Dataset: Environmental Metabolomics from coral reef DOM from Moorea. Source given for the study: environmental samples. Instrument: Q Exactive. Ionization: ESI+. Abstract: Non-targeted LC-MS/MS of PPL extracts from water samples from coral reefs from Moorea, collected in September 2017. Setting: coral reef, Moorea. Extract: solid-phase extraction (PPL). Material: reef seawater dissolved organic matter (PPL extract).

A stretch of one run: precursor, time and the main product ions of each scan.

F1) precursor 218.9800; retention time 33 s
strong (> 20 %):
190.9889; 200.9732
weak (≤ 20 %):
116.9884; 134.9990; 153.0096; 162.9939; 172.9782; 182.9617

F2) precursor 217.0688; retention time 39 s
strong (> 20 %):
217.0687
weak (≤ 20 %):
82.9452; 100.0245; 140.9704; 163.9865; 181.9970; 185.0425; 188.9917; 193.9970; 212.0077

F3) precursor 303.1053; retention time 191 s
strong (> 20 %):
303.1047
weak (≤ 20 %):
83.0494; 84.0810; 95.0493; 99.0557; 121.0644; 142.0866; 159.0586; 271.0791; 285.1232

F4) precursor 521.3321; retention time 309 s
strong (> 20 %):
521.3349
weak (≤ 20 %):
109.0650; 111.0443; 135.0804; 145.1007; 159.0805; 189.0915; 223.1110; 489.1758; 503.2002

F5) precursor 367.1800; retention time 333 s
strong (> 20 %):
229.1229; 243.1384; 257.1165; 271.1331; 285.1485; 303.1591; 331.1546; 349.1290; 349.1667; 367.1750

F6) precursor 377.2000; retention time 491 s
strong (> 20 %):
105.0702; 119.0858; 157.1015; 247.1694; 299.1640; 317.2115; 327.1593; 345.1718; 359.1854; 377.1953

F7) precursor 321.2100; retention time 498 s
strong (> 20 %):
145.1013; 157.1013; 159.1170; 185.1327; 197.1329; 215.1437; 243.1383; 261.1488; 271.1332; 289.1437

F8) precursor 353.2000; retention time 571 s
strong (> 20 %):
107.0858; 109.1013; 119.0860; 197.1330; 225.1284; 243.1379; 261.1472; 275.1645; 303.1591; 321.1700

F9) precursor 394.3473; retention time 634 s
strong (> 20 %):
156.0325; 394.3470
weak (≤ 20 %):
138.0220
